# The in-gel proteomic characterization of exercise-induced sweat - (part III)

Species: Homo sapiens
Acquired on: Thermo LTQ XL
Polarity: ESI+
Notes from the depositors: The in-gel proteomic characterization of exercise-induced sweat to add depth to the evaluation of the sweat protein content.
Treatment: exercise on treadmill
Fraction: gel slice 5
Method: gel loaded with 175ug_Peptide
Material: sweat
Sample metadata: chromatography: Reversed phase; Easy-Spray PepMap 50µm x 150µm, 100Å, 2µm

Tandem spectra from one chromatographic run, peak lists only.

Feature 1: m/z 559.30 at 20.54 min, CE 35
    (219.10, 3)
    (303.15, 3)
    (318.24, 2)
    (428.15, 3)
    (440.26, 10)
    (444.85, 5)
    (462.61, 3)
    (464.95, 10)
    (465.93, 2)
    (479.34, 8)
    (499.27, 100)
    (500.24, 3)
    (514.95, 3)
    (517.41, 11)
    (521.05, 4)
    (522.69, 5)
    (523.41, 4)
    (538.78, 4)
    (539.47, 4)
    (540.92, 38)
    (541.94, 18)
    (549.73, 3)

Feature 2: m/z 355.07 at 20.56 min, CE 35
    (224.30, 5)
    (260.96, 2)
    (267.06, 100)
    (284.37, 3)
    (285.03, 12)
    (310.85, 2)
    (313.39, 2)
    (319.08, 3)
    (326.86, 2)
    (334.86, 3)
    (336.20, 5)
    (337.00, 71)
    (337.99, 7)
    (339.09, 2)
    (354.75, 6)

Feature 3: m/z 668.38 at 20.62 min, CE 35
    (409.14, 16)
    (426.37, 11)
    (427.16, 8)
    (437.11, 6)
    (495.75, 9)
    (496.41, 9)
    (522.28, 6)
    (553.73, 38)
    (554.61, 31)
    (571.69, 7)
    (574.01, 19)
    (574.92, 16)
    (592.01, 6)
    (622.77, 8)
    (623.85, 29)
    (624.63, 53)
    (631.87, 18)
    (632.89, 10)
    (647.73, 12)
    (649.69, 82)
    (650.54, 100)
    (651.35, 9)

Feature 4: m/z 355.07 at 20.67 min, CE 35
    (224.22, 3)
    (261.05, 6)
    (267.05, 100)
    (284.92, 17)
    (309.17, 2)
    (310.92, 4)
    (318.92, 3)
    (325.25, 2)
    (326.81, 4)
    (336.94, 77)
    (338.22, 3)
    (339.05, 6)
    (354.78, 8)

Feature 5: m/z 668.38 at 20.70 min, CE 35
    (409.31, 17)
    (426.26, 6)
    (427.36, 7)
    (437.19, 6)
    (496.36, 24)
    (522.27, 12)
    (553.56, 29)
    (554.46, 34)
    (570.66, 8)
    (573.28, 6)
    (573.93, 13)
    (574.83, 16)
    (606.44, 6)
    (621.80, 6)
    (622.53, 6)
    (623.70, 19)
    (624.36, 60)
    (631.81, 19)
    (647.79, 10)
    (649.08, 16)
    (649.85, 100)
    (650.63, 88)

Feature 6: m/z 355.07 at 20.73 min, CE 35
    (224.12, 5)
    (260.78, 3)
    (267.05, 100)
    (284.90, 9)
    (310.91, 4)
    (325.34, 3)
    (334.85, 2)
    (336.46, 12)
    (337.08, 58)
    (338.08, 4)
    (339.08, 7)
    (354.77, 7)

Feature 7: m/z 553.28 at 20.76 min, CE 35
    (421.57, 3)
    (422.35, 19)
    (438.32, 10)
    (439.10, 7)
    (457.09, 3)
    (458.89, 15)
    (459.94, 7)
    (493.24, 100)
    (494.17, 3)
    (508.10, 3)
    (508.90, 4)
    (510.00, 3)
    (511.43, 7)
    (517.00, 10)
    (518.24, 21)
    (521.70, 2)
    (523.49, 3)
    (532.97, 7)
    (534.77, 56)
    (535.77, 29)
    (536.38, 21)
    (543.58, 4)

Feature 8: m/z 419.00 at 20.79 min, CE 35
    (305.01, 6)
    (321.18, 2)
    (323.92, 3)
    (324.93, 31)
    (328.11, 5)
    (330.09, 4)
    (347.13, 4)
    (348.06, 3)
    (354.02, 2)
    (374.11, 3)
    (375.13, 6)
    (376.14, 2)
    (377.82, 3)
    (381.92, 3)
    (383.08, 6)
    (391.07, 5)
    (398.02, 4)
    (398.89, 6)
    (400.83, 100)
    (401.98, 8)
    (403.01, 6)
    (418.92, 13)

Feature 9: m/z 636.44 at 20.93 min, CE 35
    (377.20, 3)
    (395.37, 15)
    (462.35, 4)
    (490.43, 3)
    (508.40, 100)
    (521.85, 6)
    (522.89, 2)
    (541.80, 6)
    (543.00, 4)
    (592.48, 2)
    (599.36, 3)
    (600.12, 5)
    (617.80, 22)
    (618.79, 16)
    (626.67, 3)

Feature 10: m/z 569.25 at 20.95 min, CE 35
    (432.94, 3)
    (454.86, 16)
    (474.83, 14)
    (475.94, 7)
    (490.12, 3)
    (508.72, 31)
    (509.34, 100)
    (510.74, 3)
    (522.59, 5)
    (524.89, 14)
    (526.07, 6)
    (527.92, 3)
    (532.60, 5)
    (533.50, 11)
    (539.14, 5)
    (541.48, 4)
    (548.94, 7)
    (550.87, 70)
    (551.88, 26)
    (552.68, 3)
    (559.71, 7)
    (569.05, 8)

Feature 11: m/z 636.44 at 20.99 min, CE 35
    (395.32, 13)
    (462.33, 3)
    (508.38, 100)
    (521.94, 6)
    (523.06, 3)
    (541.74, 5)
    (542.82, 2)
    (576.50, 3)
    (589.95, 2)
    (597.87, 3)
    (599.52, 4)
    (600.39, 3)
    (616.04, 2)
    (617.38, 5)
    (618.03, 21)
    (618.88, 10)
    (636.67, 3)

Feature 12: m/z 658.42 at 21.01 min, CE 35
    (303.24, 9)
    (416.31, 22)
    (417.36, 7)
    (462.39, 51)
    (522.99, 6)
    (543.96, 22)
    (563.72, 15)
    (564.62, 20)
    (595.73, 8)
    (598.07, 6)
    (611.71, 7)
    (613.23, 7)
    (614.33, 9)
    (620.56, 9)
    (621.93, 15)
    (622.66, 9)
    (638.37, 100)
    (639.25, 7)
    (639.91, 81)
    (640.78, 57)
    (648.94, 8)
    (658.66, 8)

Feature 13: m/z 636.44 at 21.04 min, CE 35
    (395.41, 12)
    (462.54, 6)
    (490.39, 3)
    (508.35, 100)
    (521.74, 6)
    (522.53, 4)
    (539.30, 3)
    (541.92, 4)
    (542.97, 5)
    (599.95, 3)
    (600.60, 3)
    (617.89, 28)
    (618.78, 12)

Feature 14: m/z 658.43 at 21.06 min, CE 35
    (416.27, 26)
    (417.18, 11)
    (462.48, 50)
    (543.80, 22)
    (544.93, 11)
    (563.87, 15)
    (564.79, 13)
    (581.66, 9)
    (598.20, 20)
    (601.34, 6)
    (612.46, 9)
    (613.87, 10)
    (614.68, 7)
    (620.57, 7)
    (621.87, 22)
    (622.79, 10)
    (628.05, 7)
    (634.35, 9)
    (638.41, 100)
    (639.76, 64)
    (640.71, 68)
    (649.11, 9)

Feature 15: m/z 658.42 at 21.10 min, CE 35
    (303.42, 6)
    (416.37, 34)
    (462.45, 42)
    (463.46, 7)
    (530.47, 9)
    (543.93, 18)
    (544.80, 14)
    (563.76, 11)
    (564.74, 21)
    (597.91, 9)
    (598.58, 7)
    (611.78, 9)
    (613.51, 7)
    (614.54, 9)
    (621.54, 10)
    (622.36, 12)
    (627.44, 8)
    (637.77, 13)
    (638.48, 100)
    (639.80, 64)
    (640.62, 63)
    (641.64, 10)

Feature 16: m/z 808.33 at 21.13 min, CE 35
    (644.28, 19)
    (671.74, 11)
    (679.48, 10)
    (693.11, 10)
    (693.91, 56)
    (694.91, 10)
    (711.64, 8)
    (713.71, 18)
    (714.73, 14)
    (754.38, 10)
    (762.01, 12)
    (763.11, 8)
    (769.81, 8)
    (772.17, 30)
    (780.50, 8)
    (786.93, 10)
    (787.63, 11)
    (788.42, 15)
    (789.59, 78)
    (790.44, 100)
    (791.47, 10)
    (794.35, 11)

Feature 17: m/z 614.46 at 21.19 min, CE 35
    (197.09, 12)
    (337.33, 16)
    (355.40, 27)
    (373.19, 17)
    (440.41, 17)
    (450.29, 15)
    (468.34, 71)
    (486.29, 34)
    (499.91, 18)
    (500.91, 8)
    (519.81, 18)
    (520.90, 16)
    (554.99, 12)
    (569.61, 14)
    (570.70, 11)
    (576.09, 16)
    (577.81, 13)
    (583.94, 8)
    (595.13, 17)
    (595.86, 95)
    (596.70, 100)
    (597.78, 7)

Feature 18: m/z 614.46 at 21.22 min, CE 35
    (337.33, 10)
    (355.31, 23)
    (373.20, 9)
    (440.31, 9)
    (450.29, 11)
    (468.43, 56)
    (478.05, 6)
    (486.50, 24)
    (499.87, 17)
    (500.91, 7)
    (517.95, 6)
    (519.64, 15)
    (520.88, 7)
    (554.96, 7)
    (570.85, 9)
    (572.04, 7)
    (573.07, 6)
    (578.10, 22)
    (584.06, 7)
    (595.13, 17)
    (596.08, 100)
    (596.88, 41)

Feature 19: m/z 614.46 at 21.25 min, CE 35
    (327.21, 6)
    (337.20, 8)
    (355.35, 22)
    (373.19, 16)
    (440.37, 15)
    (450.29, 18)
    (468.34, 53)
    (486.47, 26)
    (499.85, 23)
    (501.06, 12)
    (519.73, 14)
    (520.92, 16)
    (555.00, 14)
    (569.70, 7)
    (576.06, 11)
    (577.82, 8)
    (578.65, 9)
    (593.77, 12)
    (595.06, 13)
    (595.93, 100)
    (596.68, 64)
    (605.34, 8)

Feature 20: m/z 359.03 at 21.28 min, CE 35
    (264.85, 7)
    (269.89, 3)
    (271.05, 2)
    (297.17, 3)
    (314.20, 3)
    (314.95, 3)
    (316.10, 2)
    (317.51, 2)
    (318.16, 2)
    (322.68, 6)
    (323.68, 4)
    (326.97, 3)
    (328.99, 3)
    (329.94, 3)
    (335.58, 2)
    (338.92, 7)
    (340.32, 11)
    (340.96, 100)
    (341.97, 7)
    (358.78, 12)

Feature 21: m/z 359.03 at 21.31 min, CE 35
    (259.06, 5)
    (265.03, 5)
    (269.23, 2)
    (270.07, 3)
    (271.04, 2)
    (314.65, 8)
    (317.65, 3)
    (322.40, 4)
    (327.13, 3)
    (329.05, 2)
    (331.10, 3)
    (339.02, 4)
    (340.86, 100)
    (341.95, 11)
    (349.57, 5)
    (359.04, 7)

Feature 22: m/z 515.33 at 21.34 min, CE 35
    (158.06, 10)
    (175.16, 50)
    (225.07, 13)
    (242.06, 36)
    (257.08, 53)
    (271.17, 12)
    (274.21, 15)
    (341.03, 22)
    (368.40, 13)
    (382.30, 9)
    (385.12, 11)
    (400.86, 8)
    (402.17, 10)
    (420.97, 12)
    (470.52, 11)
    (479.06, 11)
    (480.25, 49)
    (481.25, 71)
    (495.06, 9)
    (496.64, 60)
    (497.44, 63)
    (498.40, 100)

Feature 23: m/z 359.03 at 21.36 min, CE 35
    (264.98, 4)
    (269.13, 4)
    (270.05, 4)
    (313.20, 3)
    (315.02, 5)
    (315.82, 2)
    (317.87, 7)
    (322.77, 6)
    (324.08, 3)
    (327.16, 3)
    (339.17, 6)
    (340.89, 100)
    (341.99, 8)
    (349.85, 2)
    (358.75, 13)

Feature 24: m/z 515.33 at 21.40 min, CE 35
    (158.12, 7)
    (175.11, 39)
    (225.15, 16)
    (242.08, 35)
    (257.24, 52)
    (271.26, 7)
    (274.07, 12)
    (341.13, 15)
    (367.23, 8)
    (382.29, 6)
    (385.22, 11)
    (400.92, 8)
    (402.30, 6)
    (420.85, 12)
    (463.30, 7)
    (473.42, 8)
    (479.12, 7)
    (480.35, 38)
    (481.31, 52)
    (496.02, 8)
    (497.05, 100)
    (498.24, 90)

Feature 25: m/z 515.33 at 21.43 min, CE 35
    (174.99, 48)
    (224.88, 14)
    (242.02, 37)
    (256.41, 9)
    (257.14, 54)
    (271.16, 12)
    (274.20, 21)
    (341.14, 18)
    (367.32, 11)
    (368.30, 13)
    (385.03, 17)
    (402.13, 13)
    (420.94, 10)
    (421.90, 9)
    (470.64, 7)
    (478.96, 10)
    (479.79, 10)
    (480.39, 41)
    (481.34, 49)
    (496.72, 65)
    (497.61, 70)
    (498.41, 100)

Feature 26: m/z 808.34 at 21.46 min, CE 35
    (644.20, 16)
    (672.05, 11)
    (679.20, 9)
    (680.28, 8)
    (693.71, 53)
    (694.64, 12)
    (711.58, 8)
    (712.57, 12)
    (713.68, 16)
    (714.63, 10)
    (717.52, 7)
    (720.56, 7)
    (744.90, 9)
    (748.03, 11)
    (763.80, 8)
    (771.61, 9)
    (781.20, 11)
    (787.96, 7)
    (789.00, 25)
    (790.03, 100)
    (791.12, 16)
    (792.58, 8)

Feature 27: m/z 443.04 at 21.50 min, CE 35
    (200.15, 13)
    (264.96, 12)
    (266.06, 38)
    (307.69, 6)
    (323.08, 7)
    (329.16, 8)
    (336.32, 3)
    (348.26, 4)
    (349.00, 11)
    (370.89, 6)
    (381.13, 3)
    (397.17, 4)
    (399.08, 8)
    (401.92, 10)
    (406.95, 10)
    (414.20, 3)
    (414.94, 4)
    (422.76, 7)
    (424.14, 17)
    (424.95, 100)
    (426.14, 34)
    (442.82, 11)

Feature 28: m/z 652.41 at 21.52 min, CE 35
    (410.20, 16)
    (478.26, 20)
    (480.48, 14)
    (506.33, 6)
    (511.40, 10)
    (524.36, 7)
    (537.83, 23)
    (538.88, 8)
    (557.81, 15)
    (558.77, 24)
    (588.91, 6)
    (589.95, 6)
    (607.35, 11)
    (608.47, 60)
    (610.61, 6)
    (616.08, 11)
    (624.30, 11)
    (631.68, 9)
    (632.93, 19)
    (633.80, 61)
    (634.53, 100)
    (635.94, 8)

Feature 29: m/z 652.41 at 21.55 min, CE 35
    (410.29, 15)
    (478.25, 41)
    (480.40, 8)
    (506.24, 8)
    (511.34, 10)
    (517.05, 8)
    (524.42, 8)
    (537.89, 31)
    (538.86, 14)
    (554.22, 8)
    (557.15, 10)
    (557.89, 17)
    (558.95, 16)
    (608.48, 57)
    (610.72, 9)
    (616.05, 13)
    (616.86, 10)
    (624.50, 11)
    (631.82, 8)
    (633.03, 9)
    (633.84, 82)
    (634.65, 100)

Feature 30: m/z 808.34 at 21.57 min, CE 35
    (530.78, 10)
    (644.16, 9)
    (672.03, 12)
    (679.37, 13)
    (693.66, 58)
    (694.73, 18)
    (713.59, 15)
    (714.50, 8)
    (743.15, 10)
    (745.22, 13)
    (748.70, 9)
    (760.14, 10)
    (761.59, 16)
    (762.49, 9)
    (763.63, 14)
    (771.67, 19)
    (772.43, 25)
    (780.31, 9)
    (781.67, 10)
    (789.23, 21)
    (790.08, 100)
    (790.89, 38)
